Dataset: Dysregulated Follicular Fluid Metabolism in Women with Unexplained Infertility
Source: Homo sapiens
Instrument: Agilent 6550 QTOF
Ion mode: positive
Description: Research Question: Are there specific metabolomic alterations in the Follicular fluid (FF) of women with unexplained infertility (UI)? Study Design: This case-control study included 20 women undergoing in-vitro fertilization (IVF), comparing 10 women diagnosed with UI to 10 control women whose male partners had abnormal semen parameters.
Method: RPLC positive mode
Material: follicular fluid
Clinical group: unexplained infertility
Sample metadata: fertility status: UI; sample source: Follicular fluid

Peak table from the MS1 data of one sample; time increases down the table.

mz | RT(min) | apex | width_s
121.039 | 4.18 | 1.8e3 | 55
113.106 | 4.18 | 1.7e3 | 81
213.150 | 4.18 | 1.6e3 | 24
180.101 | 4.18 | 1.6e3 | 24
127.111 | 4.18 | 1.5e3 | 34
161.069 | 4.18 | 1.0e3 | 37
321.141 | 4.18 | 1.0e3 | 26
198.114 | 4.18 | 9.2e2 | 45
203.107 | 4.18 | 8.4e2 | 32
140.054 | 4.18 | 7.6e2 | 37
214.143 | 4.18 | 5.8e2 | 49
168.064 | 4.27 | 1.3e4 | 19
209.163 | 4.27 | 1.1e4 | 19
235.095 | 4.27 | 4.6e3 | 27
210.112 | 4.27 | 4.3e3 | 27
345.153 | 4.27 | 4.0e3 | 19
232.094 | 4.27 | 3.8e3 | 22
188.163 | 4.27 | 3.2e3 | 24
160.095 | 4.27 | 2.9e3 | 19
212.145 | 4.27 | 2.1e3 | 39
223.063 | 4.27 | 1.6e3 | 27
141.052 | 4.27 | 1.6e3 | 80
344.161 | 4.27 | 1.5e3 | 24
351.154 | 4.27 | 1.4e3 | 37
313.160 | 4.27 | 1.1e3 | 52
191.085 | 4.27 | 8.8e2 | 24
180.019 | 4.27 | 8.7e2 | 32
151.038 | 4.27 | 8.4e2 | 56
244.151 | 4.27 | 6.2e2 | 39
140.071 | 4.27 | 5.9e2 | 54
215.124 | 4.35 | 8.8e3 | 24
133.085 | 4.35 | 8.7e3 | 20
125.096 | 4.35 | 5.8e3 | 40
192.104 | 4.35 | 5.5e3 | 32
135.044 | 4.35 | 5.4e3 | 113
167.106 | 4.35 | 5.3e3 | 44
284.205 | 4.35 | 4.1e3 | 15
227.127 | 4.35 | 3.1e3 | 87
147.044 | 4.35 | 2.8e3 | 113
214.087 | 4.35 | 2.5e3 | 24
152.107 | 4.35 | 2.4e3 | 31
271.162 | 4.35 | 2.3e3 | 36
274.164 | 4.35 | 2.2e3 | 28
269.153 | 4.35 | 2.1e3 | 40
202.106 | 4.35 | 2.0e3 | 22
193.084 | 4.35 | 1.8e3 | 53
256.174 | 4.35 | 1.7e3 | 27
171.100 | 4.35 | 1.7e3 | 27
213.109 | 4.35 | 1.6e3 | 80
279.121 | 4.35 | 1.4e3 | 23
264.134 | 4.35 | 1.3e3 | 50
132.101 | 4.35 | 1.2e3 | 47
207.100 | 4.35 | 1.2e3 | 44
226.144 | 4.35 | 9.8e2 | 40
291.194 | 4.44 | 7.5e3 | 23
197.116 | 4.44 | 5.8e3 | 24
229.103 | 4.44 | 5.0e3 | 36
216.158 | 4.44 | 4.4e3 | 19
274.199 | 4.44 | 3.8e3 | 23
316.174 | 4.44 | 3.7e3 | 24
319.131 | 4.44 | 2.8e3 | 31
239.125 | 4.44 | 2.8e3 | 73
168.102 | 4.44 | 2.7e3 | 40
273.108 | 4.44 | 2.5e3 | 19
253.142 | 4.44 | 2.1e3 | 39
286.164 | 4.44 | 1.9e3 | 27
282.148 | 4.44 | 1.9e3 | 23
149.132 | 4.44 | 1.4e3 | 33
182.117 | 4.44 | 1.3e3 | 24
143.107 | 4.44 | 1.1e3 | 45
403.173 | 4.44 | 9.6e2 | 23
318.188 | 4.44 | 8.9e2 | 48
368.716 | 4.44 | 8.7e2 | 88
174.093 | 4.44 | 8.7e2 | 19
300.180 | 4.44 | 7.6e2 | 50
240.122 | 4.44 | 7.3e2 | 39
306.764 | 4.44 | 6.2e2 | 66
302.115 | 4.52 | 7.0e3 | 39
150.091 | 4.52 | 4.5e3 | 32
277.099 | 4.52 | 3.9e3 | 28
249.109 | 4.52 | 2.7e3 | 27
160.081 | 4.52 | 2.5e3 | 26
360.236 | 4.52 | 2.2e3 | 51
319.188 | 4.52 | 1.7e3 | 32
350.215 | 4.52 | 1.5e3 | 39
251.199 | 4.52 | 1.4e3 | 44
257.096 | 4.52 | 1.3e3 | 27
212.164 | 4.52 | 1.3e3 | 74
448.231 | 4.52 | 1.3e3 | 28
172.057 | 4.52 | 1.2e3 | 45
212.019 | 4.52 | 1.1e3 | 29
233.077 | 4.52 | 9.5e2 | 17
236.127 | 4.52 | 9.0e2 | 40
157.066 | 4.52 | 8.9e2 | 102
276.215 | 4.52 | 8.4e2 | 32
299.147 | 4.52 | 8.0e2 | 28
244.153 | 4.52 | 6.9e2 | 39
172.132 | 4.52 | 5.9e2 | 32
159.080 | 4.59 | 8.7e3 | 82
257.056 | 4.59 | 6.2e3 | 22
